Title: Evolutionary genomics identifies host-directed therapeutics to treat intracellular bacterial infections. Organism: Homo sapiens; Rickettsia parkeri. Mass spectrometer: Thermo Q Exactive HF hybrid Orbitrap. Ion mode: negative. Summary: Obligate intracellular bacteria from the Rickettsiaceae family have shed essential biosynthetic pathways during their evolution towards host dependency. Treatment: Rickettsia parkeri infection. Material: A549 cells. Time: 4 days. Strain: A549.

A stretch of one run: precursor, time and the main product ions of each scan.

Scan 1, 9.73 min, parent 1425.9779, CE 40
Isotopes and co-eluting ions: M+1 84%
1425.9779 100
831.4581 8
553.0312 2
391.2227 3
310.9699 2
301.7899 11
281.2487 43
278.7746 2
255.2327 81
254.9433 6
253.2177 2
214.9535 2
152.9950 32
134.9834 3
115.0011 2

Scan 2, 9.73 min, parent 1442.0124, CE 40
1442.0079 91
835.4920 2
821.4753 4
741.4997 2
713.5117 4
699.4976 26
685.4808 26
671.4642 3
435.2510 3
417.2405 16
403.2261 7
301.8070 3
295.2638 6
281.2485 100
267.2330 41
255.2325 6
253.2169 11
152.9949 51

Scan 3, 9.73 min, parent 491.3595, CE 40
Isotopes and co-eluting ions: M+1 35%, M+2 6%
483.1937 12
301.7956 100
161.9971 11
141.1016 11
104.9747 11
51.9115 11

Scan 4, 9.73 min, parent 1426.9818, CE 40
1426.9796 100
832.4559 4
831.4597 5
513.3780 2
398.7986 2
391.2221 3
310.9704 2
301.8000 3
282.2503 10
281.2485 36
256.2370 14
255.2632 3
255.2329 64
254.9442 5
214.9515 3
167.0915 2
152.9947 28
134.9849 2

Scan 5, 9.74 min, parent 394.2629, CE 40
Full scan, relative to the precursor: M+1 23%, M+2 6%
361.2491 24
354.0864 20
349.8066 21
301.8094 29
153.9576 20
93.0575 19
61.9870 100
59.0126 34

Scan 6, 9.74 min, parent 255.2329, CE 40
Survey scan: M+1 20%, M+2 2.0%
255.2327 100
86.9608 1

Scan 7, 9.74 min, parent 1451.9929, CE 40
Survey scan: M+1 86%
1451.9918 100
1182.9283 2
857.4785 4
831.4520 4
659.7732 2
473.4545 2
301.7813 9
281.2484 66
255.2328 29
254.9436 5
253.2170 3
238.2093 2
152.9948 28
138.1515 2
134.9840 2

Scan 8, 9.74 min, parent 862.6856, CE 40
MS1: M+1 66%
862.6823 90
847.6715 64
383.3724 31
301.8085 33
219.0660 100
204.0414 24
72.0500 24
60.0917 25

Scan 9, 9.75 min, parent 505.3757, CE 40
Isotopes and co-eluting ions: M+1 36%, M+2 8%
445.3524 8
301.8181 6
301.7769 16
186.9617 2
121.0457 2
102.9262 2
59.0126 100

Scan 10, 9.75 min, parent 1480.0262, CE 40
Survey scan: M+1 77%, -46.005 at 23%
1480.0201 100
723.4989 15
699.4978 20
417.2422 12
305.2489 12
301.8006 5
282.2521 15
281.2488 85
253.2197 4
152.9950 41

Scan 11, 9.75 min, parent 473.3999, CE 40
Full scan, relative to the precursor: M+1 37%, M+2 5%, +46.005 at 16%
473.3989 100
301.7895 17
267.2703 5
214.1037 4
182.0902 3
61.9869 4

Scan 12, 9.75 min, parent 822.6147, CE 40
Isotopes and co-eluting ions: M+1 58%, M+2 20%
723.4909 4
402.2054 4
301.7978 36
237.1150 4
202.2141 4
113.0071 4
61.9870 100

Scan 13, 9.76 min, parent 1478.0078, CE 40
1478.0070 100
1195.7563 2
857.4775 9
733.7687 2
456.5510 2
455.0784 2
417.2384 4
367.1540 2
301.7910 4
281.2486 81
259.8435 2
254.9441 5
253.2189 2
152.9948 24

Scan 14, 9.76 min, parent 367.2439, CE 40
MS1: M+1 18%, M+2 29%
351.3380 62
301.7892 100
71.9238 58

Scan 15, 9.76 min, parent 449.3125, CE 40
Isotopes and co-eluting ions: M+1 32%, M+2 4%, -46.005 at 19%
311.0237 49
301.7967 100
300.3008 50
107.8678 52

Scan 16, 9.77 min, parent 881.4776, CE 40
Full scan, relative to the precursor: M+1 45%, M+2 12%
346.0995 8
301.7925 13
122.0214 9
84.0969 11
61.9870 100

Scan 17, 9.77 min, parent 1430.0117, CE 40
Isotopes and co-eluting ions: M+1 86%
1430.0100 82
835.4916 3
809.4758 2
755.5256 2
729.5084 2
701.5092 2
699.4975 30
673.4818 31
671.4700 3
435.2504 3
417.2411 15
409.2340 2
391.2256 9
283.2642 5
281.2486 100
255.2329 52
253.2171 6
158.8869 3
152.9949 52

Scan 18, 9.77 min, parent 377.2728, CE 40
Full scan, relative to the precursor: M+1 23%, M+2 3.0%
301.8008 100
101.9618 90
100.0239 80
62.9320 73

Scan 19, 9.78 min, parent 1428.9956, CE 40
1428.9980 100
749.8145 5
700.5076 9
699.5037 16
672.4733 12
671.4725 11
642.9688 5
481.3698 5
417.2422 10
301.7838 22
283.2594 5
282.2533 22
281.2487 90
260.3160 4
256.2369 14
255.2334 39
253.2170 27
191.0127 5
152.9948 58
102.0816 5

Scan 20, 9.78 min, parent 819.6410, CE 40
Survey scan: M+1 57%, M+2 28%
759.6218 58
627.5205 100
614.4632 12
301.7946 22
126.9374 11
57.0612 11

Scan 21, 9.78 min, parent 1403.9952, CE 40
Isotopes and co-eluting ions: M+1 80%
1403.9949 87
809.4757 6
729.5088 5
673.4822 60
417.2415 6
409.2367 5
391.2257 20
281.2486 44
255.2328 100
155.9967 3
152.9948 47
96.9684 5

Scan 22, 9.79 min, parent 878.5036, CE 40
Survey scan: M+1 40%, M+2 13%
577.9658 72
301.7847 100
178.3582 64
146.3447 83
82.1344 69
81.8762 65
72.7225 67

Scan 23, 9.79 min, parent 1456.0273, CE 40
1456.0259 72
835.4905 5
755.5245 4
699.4974 48
435.2518 4
417.2413 18
281.2485 100
152.9949 34

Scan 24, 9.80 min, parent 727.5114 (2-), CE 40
1304.8405 3
1174.7842 5
781.1393 3
542.8728 3
418.2437 3
417.2430 13
301.7715 3
299.7511 2
293.1308 2
282.2529 20
281.2836 6
281.2486 100
152.9949 9

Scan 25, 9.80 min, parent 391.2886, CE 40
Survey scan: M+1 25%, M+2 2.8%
59.0125 100

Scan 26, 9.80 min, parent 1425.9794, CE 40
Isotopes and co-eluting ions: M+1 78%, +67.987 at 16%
1425.9796 100
831.4605 8
391.2251 2
368.0597 2
301.7934 12
281.2490 42
255.2330 72
254.9418 5
152.9949 28

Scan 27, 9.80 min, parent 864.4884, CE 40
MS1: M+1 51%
482.1030 71
301.7768 100
267.8657 68
111.0013 64
61.9874 68

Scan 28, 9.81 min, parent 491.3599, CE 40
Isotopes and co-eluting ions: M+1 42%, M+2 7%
301.7816 100
229.6916 57
122.9741 45
82.1939 49
77.9532 50
73.1240 46

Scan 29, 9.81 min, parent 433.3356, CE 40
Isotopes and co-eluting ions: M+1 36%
313.7244 12
175.2021 11
59.0125 100
58.7032 10

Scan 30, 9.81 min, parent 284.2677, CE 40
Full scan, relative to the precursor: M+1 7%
284.2677 100
126.0877 4
78.5399 4
75.6650 4
73.0208 3
67.5470 4
65.3468 4
54.5466 4

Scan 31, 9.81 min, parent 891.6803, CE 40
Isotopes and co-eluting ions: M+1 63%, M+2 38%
741.6040 81
724.2639 34
699.5599 100
207.2552 38
83.9604 31
74.9469 31

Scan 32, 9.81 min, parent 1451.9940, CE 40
1451.9926 100
1106.3271 1
857.4716 3
831.4609 4
333.1744 1
283.2646 5
281.2484 59
255.2329 27
254.9438 4
253.2176 4
181.8288 1
152.9950 21

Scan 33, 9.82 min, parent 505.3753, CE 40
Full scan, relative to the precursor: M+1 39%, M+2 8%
445.3530 8
331.2702 3
313.8741 2
59.0125 100

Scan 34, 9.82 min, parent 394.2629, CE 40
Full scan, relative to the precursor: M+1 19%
312.1743 31
301.7892 41
113.0855 24
107.9919 20
86.0231 21
61.9870 100

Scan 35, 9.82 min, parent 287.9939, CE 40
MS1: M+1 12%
203.9708 7
98.8563 6
59.0125 100

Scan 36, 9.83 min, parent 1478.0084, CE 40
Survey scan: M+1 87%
1478.0077 98
857.4711 10
417.2420 3
310.9696 2
281.2484 100
254.9442 5
214.9512 2
152.9948 23

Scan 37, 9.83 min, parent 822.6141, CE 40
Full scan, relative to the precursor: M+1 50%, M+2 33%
532.5800 5
301.8047 9
87.0800 5
77.0464 5
61.9871 100

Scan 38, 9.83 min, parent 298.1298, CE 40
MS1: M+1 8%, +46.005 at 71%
295.2375 6
184.0428 100
166.0322 20
164.0165 8
123.0357 5
60.9737 36

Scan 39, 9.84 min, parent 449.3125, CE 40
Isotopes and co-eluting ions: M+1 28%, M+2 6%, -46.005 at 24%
375.0489 59
301.8139 68
301.7808 100
297.0009 57

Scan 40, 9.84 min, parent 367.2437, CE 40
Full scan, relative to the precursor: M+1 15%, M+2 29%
303.6071 81
301.7870 100
245.3993 65
144.7392 74
120.6436 72
81.4762 76
73.2878 76
70.2531 70
66.4174 73
60.9896 73
